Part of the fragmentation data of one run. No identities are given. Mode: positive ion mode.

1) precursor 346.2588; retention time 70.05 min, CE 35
Big peaks [> 20 %]: 234.9715 261.1868 275.2088 286.2407 293.3657 310.2700 310.8802 328.2657 329.2945
Mid-size peaks [5–20 %]: 118.9875 141.0556 180.9301 195.2181 211.1446 227.0816 246.1457 253.2800 260.0795

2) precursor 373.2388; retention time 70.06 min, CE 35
Big peaks [> 20 %]: 281.1733 355.0833 355.7423
Mid-size peaks [5–20 %]: 173.1019 285.1377 310.3663 311.3553 322.0552 337.2151 339.3160 356.4407 359.0217
Small peaks [≤ 5 %]: 160.9243 197.0522 239.2202 270.1549 283.2622 337.9710

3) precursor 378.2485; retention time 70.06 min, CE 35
Big peaks [> 20 %]: 360.0996 361.1207
Mid-size peaks [5–20 %]: 123.1152 140.9681 149.1345 168.8669 219.2025 222.8942 233.8985 259.8726 283.1324 291.3420 295.8357 329.1284 334.2317 336.8138 342.2269 343.1219

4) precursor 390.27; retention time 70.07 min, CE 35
Big peaks [> 20 %]: 341.3205 355.1935 358.9707 372.7616
Mid-size peaks [5–20 %]: 206.9914 218.2564 337.3080 349.0976 373.3958
Small peaks [≤ 5 %]: 313.0939 323.4026 326.2948 327.3978 328.9346 354.0497

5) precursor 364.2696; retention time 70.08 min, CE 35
Big peaks [> 20 %]: 203.0672 305.2430 315.3239 346.1247 347.2711
Mid-size peaks [5–20 %]: 118.9498 169.1906 173.0637 187.1915 219.1381 245.0074 269.2792 275.2150 277.0706 287.1489 321.2570 328.1430 335.0986

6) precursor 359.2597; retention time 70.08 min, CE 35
Big peaks [> 20 %]: 251.1672 341.2950
Mid-size peaks [5–20 %]: 129.1472 135.1804 233.2512 265.1753 310.0631 313.1523 323.0397 327.8899
Small peaks [≤ 5 %]: 154.9130 210.9729 321.7731 349.3698

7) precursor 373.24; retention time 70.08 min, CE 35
Big peaks [> 20 %]: 337.2475 355.2945 356.1643
Mid-size peaks [5–20 %]: 197.0828 221.2220 251.2975 255.2063 291.2738 330.8387 339.3534 349.0987
Small peaks [≤ 5 %]: 120.8986 147.0572 213.0129 267.2504 269.3343 313.3087 315.1830

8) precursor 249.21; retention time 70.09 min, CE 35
Big peaks [> 20 %]: 172.8436
Mid-size peaks [5–20 %]: 110.7131 114.9762 117.1941 174.9541 191.4461 207.2799 230.6013
Small peaks [≤ 5 %]: 100.7126 130.2592

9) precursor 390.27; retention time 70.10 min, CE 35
Big peaks [> 20 %]: 341.3031 355.2802 373.3076
Mid-size peaks [5–20 %]: 209.1759 358.7805 372.7030
Small peaks [≤ 5 %]: 225.2466 245.0584 277.2784 349.3225

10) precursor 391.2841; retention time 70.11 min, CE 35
Big peaks [> 20 %]: 148.9263 149.9876 188.8667 260.7596 279.0493 279.9270 303.7089 335.1550 343.2360 374.4539 375.1312
Mid-size peaks [5–20 %]: 167.9183 170.9147 183.0555 239.1769 277.0801 328.8891 334.1943

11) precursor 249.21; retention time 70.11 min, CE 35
Big peaks [> 20 %]: 172.9112
Mid-size peaks [5–20 %]: 116.9020 175.0518 231.2446
Small peaks [≤ 5 %]: 132.8683 151.1030 159.2008 162.8730 212.9724

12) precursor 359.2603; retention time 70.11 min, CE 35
Big peaks [> 20 %]: 341.3495
Mid-size peaks [5–20 %]: 199.0503 343.6893
Small peaks [≤ 5 %]: 207.2616 233.2604 264.1630 273.2206 310.1393 315.1704 321.0624 323.2407 342.2559

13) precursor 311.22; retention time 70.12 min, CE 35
Big peaks [> 20 %]: 293.2249
Mid-size peaks [5–20 %]: 253.0829 275.2635
Small peaks [≤ 5 %]: 191.1719 196.9814 211.1290 237.2574 239.2611 265.0911 269.1237

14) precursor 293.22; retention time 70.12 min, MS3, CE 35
Big peaks [> 20 %]: 152.8666 167.2054 211.1814 275.2295

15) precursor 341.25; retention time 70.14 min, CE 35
Big peaks [> 20 %]: 323.2777
Mid-size peaks [5–20 %]: 151.0252
Small peaks [≤ 5 %]: 159.1165 173.1470 177.0874 183.0533 205.1673 206.9944 209.0015 240.9560 267.1923 303.0493 322.2835

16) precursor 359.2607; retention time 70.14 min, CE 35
Big peaks [> 20 %]: 341.3573
Mid-size peaks [5–20 %]: 247.3018 251.2605 256.9869 265.2952
Small peaks [≤ 5 %]: 132.8775 138.0074 142.8951 212.0868 221.0611 255.2627 310.1715 315.1828 315.8899 322.7910 328.3368

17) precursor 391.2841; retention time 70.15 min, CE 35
Big peaks [> 20 %]: 149.0063 150.1263 262.2481 279.7348 338.8895 343.2127 374.6680
Mid-size peaks [5–20 %]: 167.8750 279.0016 289.1879 295.1389 311.2581 329.3109 332.2018 361.1126 373.7485
Small peaks [≤ 5 %]: 133.0279 306.8018

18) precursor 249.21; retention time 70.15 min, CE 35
Big peaks [> 20 %]: 172.7979
Mid-size peaks [5–20 %]: 117.0979 174.1787 175.0823 208.8344 231.0234
Small peaks [≤ 5 %]: 171.9736 189.0769

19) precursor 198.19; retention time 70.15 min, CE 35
Big peaks [> 20 %]: 68.9415 80.9767 83.0005 92.8619 94.9606 107.1451 111.0312 128.0678 135.0162 138.0192 139.0028 176.1396
Mid-size peaks [5–20 %]: 78.8696 82.0813 122.9783 156.9538 163.0330 184.8268

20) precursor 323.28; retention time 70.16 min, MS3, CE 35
Big peaks [> 20 %]: 123.2430 157.0924 183.2222 197.0068 243.1184 245.4370 247.3254 253.2145 263.3351 267.2382 269.2027 278.9171 305.2840
Mid-size peaks [5–20 %]: 295.4198

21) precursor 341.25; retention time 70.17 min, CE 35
Big peaks [> 20 %]: 323.3638
Mid-size peaks [5–20 %]: 163.1059 183.1084 299.3152
Small peaks [≤ 5 %]: 108.9498 169.1675 173.1646 223.2658 231.2509 236.9597 294.8880 334.0673

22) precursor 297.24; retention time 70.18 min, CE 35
Big peaks [> 20 %]: 279.2488
Mid-size peaks [5–20 %]: 138.9959 197.1815 239.1740 261.1510
Small peaks [≤ 5 %]: 96.8963 203.0869 223.0210 243.2362 256.9961

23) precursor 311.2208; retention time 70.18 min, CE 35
Big peaks [> 20 %]: 293.2146
Mid-size peaks [5–20 %]: 275.2522
Small peaks [≤ 5 %]: 125.0309 149.0668 209.0859 211.1753 219.2249 237.1350 269.3261 270.0916

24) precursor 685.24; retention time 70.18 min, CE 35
Big peaks [> 20 %]: 327.1611 342.8952 379.1426 412.9125 414.8776 568.5867 570.7637 576.2072 623.2403 629.2339 634.3655 649.0490 667.2601
Mid-size peaks [5–20 %]: 235.0420 428.7606 621.1268 627.6985 670.0555

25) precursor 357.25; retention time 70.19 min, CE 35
Big peaks [> 20 %]: 339.2354
Mid-size peaks [5–20 %]: 162.0470 217.1116 223.0273 227.1658 316.0802
Small peaks [≤ 5 %]: 207.0719 218.9584 263.0278 269.2424 282.3544 297.2144 311.1703 340.1948

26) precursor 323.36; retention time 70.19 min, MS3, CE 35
Big peaks [> 20 %]: 95.0688 121.3360 134.9474 146.9634 157.0380 197.2893 211.2196 225.1346 245.4064 305.3452 307.5421
Mid-size peaks [5–20 %]: 102.9246 161.1731 163.3697 168.7962 247.2841 267.4359 281.0851

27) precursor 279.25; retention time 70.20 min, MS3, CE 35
Big peaks [> 20 %]: 110.7764 121.0783 209.1026 221.1616 237.1894 243.1388 251.1062 261.2092
Mid-size peaks [5–20 %]: 145.0332 155.1259 177.2247 233.1925

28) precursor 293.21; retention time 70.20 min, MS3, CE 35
Big peaks [> 20 %]: 275.2459
Mid-size peaks [5–20 %]: 149.1476 179.1097 193.1845 197.0187 211.0888 217.1956 223.1266 247.1403 251.3695
Small peaks [≤ 5 %]: 104.7637 123.2129 132.9521 172.9488 174.9212 191.3991 209.0611 257.2103

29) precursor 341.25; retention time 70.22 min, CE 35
Big peaks [> 20 %]: 323.3061
Mid-size peaks [5–20 %]: 172.9790
Small peaks [≤ 5 %]: 120.8797 135.1213 231.0430 238.9354 299.7363 305.1922

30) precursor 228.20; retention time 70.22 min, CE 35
Big peaks [> 20 %]: 175.1160 193.1080 210.0519 211.1130
Mid-size peaks [5–20 %]: 151.1507 186.9686
Small peaks [≤ 5 %]: 108.9769 128.9750 135.1574 147.0373 181.9969

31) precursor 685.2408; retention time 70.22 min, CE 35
Big peaks [> 20 %]: 184.8319 325.0551 622.2214 646.5527 650.5096

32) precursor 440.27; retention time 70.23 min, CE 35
Big peaks [> 20 %]: 393.1628 404.9524 422.2151
Mid-size peaks [5–20 %]: 169.0035 227.1592 302.3389 313.2851 347.4103 350.2054 355.2606 356.0306 369.4086 374.9080 388.7537 423.0522
Small peaks [≤ 5 %]: 258.0190 330.9479

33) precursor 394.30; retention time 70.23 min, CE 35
Big peaks [> 20 %]: 345.0627 376.8516
Mid-size peaks [5–20 %]: 194.2284 317.3042 350.1796 360.1711
Small peaks [≤ 5 %]: 233.1315 264.3243 281.0915

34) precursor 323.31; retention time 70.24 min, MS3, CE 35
Big peaks [> 20 %]: 109.2625 149.0342 169.1870 173.0473 183.0728 197.3252 211.0259 245.2375 257.1878 281.5594 283.3296 287.3713 305.2389
Mid-size peaks [5–20 %]: 105.2056 163.0936 179.3091 185.1035 303.1942

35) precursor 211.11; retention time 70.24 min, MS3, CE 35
Big peaks [> 20 %]: 175.2107 193.1681
Mid-size peaks [5–20 %]: 151.1263
Small peaks [≤ 5 %]: 92.8006 97.0812 147.4910 154.8814

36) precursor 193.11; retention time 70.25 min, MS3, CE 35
Big peaks [> 20 %]: 175.0301
Mid-size peaks [5–20 %]: 123.3135 133.0753 135.0863 146.8688 149.1315
Small peaks [≤ 5 %]: 81.0855 95.1343 112.9017 118.9596 121.2843

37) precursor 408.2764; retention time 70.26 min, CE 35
Big peaks [> 20 %]: 185.1655 251.2330 348.2531 355.2146 367.0905 372.4286 390.4359 391.2576
Mid-size peaks [5–20 %]: 183.0648 187.1025 198.9806 237.0408 247.2675 268.9779 289.0551 336.9703 359.1215 364.2085

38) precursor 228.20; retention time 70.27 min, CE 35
Big peaks [> 20 %]: 175.0308 193.1800 210.2557 211.1663
Mid-size peaks [5–20 %]: 108.9039 187.0048
Small peaks [≤ 5 %]: 95.0066 119.1204 121.0376 129.0422 132.9527 151.1092 169.1008 206.9579 219.1834

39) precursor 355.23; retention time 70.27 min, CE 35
Big peaks [> 20 %]: 337.3206
Mid-size peaks [5–20 %]: 313.8070 319.2101
Small peaks [≤ 5 %]: 130.9641 133.0759 183.0446 197.0607 201.1636 243.2096 261.2226 295.0065

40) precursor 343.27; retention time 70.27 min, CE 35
Big peaks [> 20 %]: 325.2764
Mid-size peaks [5–20 %]: 247.1265
Small peaks [≤ 5 %]: 199.0861 294.2477 334.3501

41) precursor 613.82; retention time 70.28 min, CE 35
Big peaks [> 20 %]: 328.2797 362.1435 412.3221 522.2210 604.7029

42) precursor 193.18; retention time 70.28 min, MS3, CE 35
Big peaks [> 20 %]: 133.0555 175.1056
Mid-size peaks [5–20 %]: 90.2891 119.1135
Small peaks [≤ 5 %]: 56.8584 99.1430 105.0531 108.9347 147.2149

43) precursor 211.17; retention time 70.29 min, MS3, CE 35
Big peaks [> 20 %]: 175.0939 193.2008
Mid-size peaks [5–20 %]: 96.5370
Small peaks [≤ 5 %]: 93.0407 110.2403 147.2511

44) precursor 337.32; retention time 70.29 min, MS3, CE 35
Big peaks [> 20 %]: 159.1187 165.1212 181.2473 243.3320 319.1378
Mid-size peaks [5–20 %]: 173.2384

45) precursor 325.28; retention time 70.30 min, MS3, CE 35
Big peaks [> 20 %]: 109.1045 163.0105 165.0818 173.1091 183.1731 229.2203 247.0685 297.1474 307.3531
Mid-size peaks [5–20 %]: 118.6318 143.1547 169.0163 181.2692 197.2701 209.0326 225.2661 265.3998 276.0635

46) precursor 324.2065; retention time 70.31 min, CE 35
Big peaks [> 20 %]: 268.2183
Small peaks [≤ 5 %]: 212.0641

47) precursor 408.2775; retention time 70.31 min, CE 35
Big peaks [> 20 %]: 155.0343 255.0508 283.2661 301.3018 311.2077 359.3572 377.3956 391.3189 399.1748
Mid-size peaks [5–20 %]: 373.3717 388.9531

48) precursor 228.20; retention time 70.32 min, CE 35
Big peaks [> 20 %]: 175.1588 193.0579 210.0773 211.0375
Small peaks [≤ 5 %]: 97.0118 108.9342 119.1354 147.0140 151.0405 186.8933

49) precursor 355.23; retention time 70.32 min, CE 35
Big peaks [> 20 %]: 337.3035
Mid-size peaks [5–20 %]: 313.7889
Small peaks [≤ 5 %]: 193.2496 205.1623 209.0354 211.1154 217.2104 225.2805 267.2216 295.2396 309.2535 311.3035 331.3444 338.3216 345.4243

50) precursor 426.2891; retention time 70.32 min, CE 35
Big peaks [> 20 %]: 143.1552 147.0650 293.2885 300.1766 382.1870 390.8962 408.1436 409.2311
Mid-size peaks [5–20 %]: 172.1034 197.2133 213.2731 285.2378 311.3596 333.1477 373.1637 385.3626 388.8159 389.6902

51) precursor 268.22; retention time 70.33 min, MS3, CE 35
Big peaks [> 20 %]: 212.1161
Mid-size peaks [5–20 %]: 252.2545

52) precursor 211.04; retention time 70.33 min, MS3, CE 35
Big peaks [> 20 %]: 175.1515 193.1369
Mid-size peaks [5–20 %]: 133.0266 136.9669 151.0444 155.0404
Small peaks [≤ 5 %]: 105.0799 109.0531 122.7097 129.0214 135.1293 147.0195 149.2217

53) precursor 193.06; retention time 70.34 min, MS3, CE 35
Big peaks [> 20 %]: 175.1332
Mid-size peaks [5–20 %]: 95.1966 104.8322 121.2290 165.1448
Small peaks [≤ 5 %]: 119.0681 132.4295 135.2530 147.1088 149.1398

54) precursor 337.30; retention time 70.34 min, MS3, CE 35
Big peaks [> 20 %]: 195.2278 243.1774 279.1208 319.3559
Mid-size peaks [5–20 %]: 107.0674 117.3781 132.9950 163.2563 166.8845 196.7332 207.2542 211.1286 231.0052 301.2175 309.4602
Small peaks [≤ 5 %]: 144.9995 173.1222 238.9509

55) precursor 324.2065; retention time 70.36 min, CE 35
Big peaks [> 20 %]: 268.1295
Small peaks [≤ 5 %]: 212.0858

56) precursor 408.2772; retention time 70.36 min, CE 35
Big peaks [> 20 %]: 309.1958 337.3581 355.1195 359.1938 390.0020 391.2972
Mid-size peaks [5–20 %]: 105.0853 128.9579 133.0028 161.2111 175.0303 221.9251 244.2108 267.0760 271.0205 371.2286

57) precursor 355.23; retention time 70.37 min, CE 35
Big peaks [> 20 %]: 337.3128
Mid-size peaks [5–20 %]: 261.2791 314.0039 319.2638
Small peaks [≤ 5 %]: 171.0474 193.2160 297.3368

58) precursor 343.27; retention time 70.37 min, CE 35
Big peaks [> 20 %]: 325.2726
Small peaks [≤ 5 %]: 184.8190 228.9840 239.2973 307.2572 311.1123

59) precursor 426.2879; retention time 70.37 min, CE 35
Big peaks [> 20 %]: 385.2837 390.8243 408.2227
Mid-size peaks [5–20 %]: 193.1571 200.9546 222.2706 281.2995 284.0191 322.2079 332.4119 377.0667 407.2188 409.2125 409.9147
Small peaks [≤ 5 %]: 265.2496 267.2231 298.9233 316.0556

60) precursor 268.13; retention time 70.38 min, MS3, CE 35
Big peaks [> 20 %]: 212.0433
Small peaks [≤ 5 %]: 166.1162 252.1703

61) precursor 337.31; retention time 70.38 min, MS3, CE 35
Big peaks [> 20 %]: 319.3413
Mid-size peaks [5–20 %]: 90.0684 167.0409 223.0791 225.1838 231.4335 241.3353 249.1604 255.4271 261.4004 294.4446 309.2985
Small peaks [≤ 5 %]: 181.0009 251.3304

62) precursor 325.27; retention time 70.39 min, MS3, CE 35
Big peaks [> 20 %]: 247.1761 307.2392
Mid-size peaks [5–20 %]: 94.8430 123.1544 129.0913 137.1030 151.0545 157.0776 169.0689 182.9132 207.0596
Small peaks [≤ 5 %]: 120.8949 170.9828 185.3085 219.1098 229.1273 249.1105 289.5901

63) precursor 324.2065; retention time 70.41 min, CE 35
Big peaks [> 20 %]: 268.1583
Small peaks [≤ 5 %]: 212.1844

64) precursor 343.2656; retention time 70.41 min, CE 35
Big peaks [> 20 %]: 325.3685
Mid-size peaks [5–20 %]: 306.9944 324.7386
Small peaks [≤ 5 %]: 259.2436

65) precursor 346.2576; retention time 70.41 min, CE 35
Big peaks [> 20 %]: 133.1267 153.1046 167.0628 205.1038 225.9225 237.0137 268.2312 275.2289 293.1013 297.2388 312.1393 316.9702
Mid-size peaks [5–20 %]: 278.9674

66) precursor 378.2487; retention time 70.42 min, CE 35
Big peaks [> 20 %]: 360.0978 360.9117
Mid-size peaks [5–20 %]: 123.1632 145.1516 155.1339 200.2242 206.1512 241.1307 277.1596 288.0083 288.9461 291.1270 297.2931 300.2066 318.7906 342.0178 342.9713 347.0375

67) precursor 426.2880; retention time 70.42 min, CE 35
Big peaks [> 20 %]: 236.9959 269.3313 277.0864 371.9725 377.2312 390.2450 406.2724 407.6783
Mid-size peaks [5–20 %]: 145.1767 297.2556 301.3041

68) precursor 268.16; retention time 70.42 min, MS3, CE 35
Big peaks [> 20 %]: 212.0214
Mid-size peaks [5–20 %]: 252.1493
Small peaks [≤ 5 %]: 240.1412

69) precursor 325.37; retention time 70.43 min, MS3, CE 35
Big peaks [> 20 %]: 170.8796 307.4038
Mid-size peaks [5–20 %]: 121.1573 130.8571 133.0956 151.1666 167.1872 182.9223 207.0328 210.8567 245.2285 247.3721
Small peaks [≤ 5 %]: 136.8334 204.9213 267.4327

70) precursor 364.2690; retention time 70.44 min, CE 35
Big peaks [> 20 %]: 281.7645 305.0315 346.2220 347.2101
Mid-size peaks [5–20 %]: 119.1097 133.0882 146.9324 172.8953 203.0942 203.9483 245.0012 271.0562 285.1551 286.9711 307.1725 323.1845 329.0991 342.3124

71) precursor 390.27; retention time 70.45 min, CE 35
Big peaks [> 20 %]: 341.3296 355.1675 359.3482 373.0843
Small peaks [≤ 5 %]: 171.2080 201.0336 225.2205 230.0475 318.8069 327.0565 374.2971

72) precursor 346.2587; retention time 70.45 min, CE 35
Big peaks [> 20 %]: 222.9377 275.1693 286.1701 297.1559 310.8560 328.2602
Mid-size peaks [5–20 %]: 109.1256 150.9816 158.8945 173.1443 199.0416 215.2001 217.1246 250.1370 257.3115 293.0740 305.3173 329.0939

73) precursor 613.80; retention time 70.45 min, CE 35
Big peaks [> 20 %]: 597.1227

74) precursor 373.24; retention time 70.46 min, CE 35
Big peaks [> 20 %]: 355.2059
Mid-size peaks [5–20 %]: 175.1850 228.2416 265.1618 279.3504 287.0440 299.2543 327.3418 336.4188 337.2885
Small peaks [≤ 5 %]: 113.0060 184.8326 339.2996 353.8067

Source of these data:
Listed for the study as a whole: food metagenome, blank sample
Acquired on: LTQ-FT (Thermo Fisher Scientific)
Sample: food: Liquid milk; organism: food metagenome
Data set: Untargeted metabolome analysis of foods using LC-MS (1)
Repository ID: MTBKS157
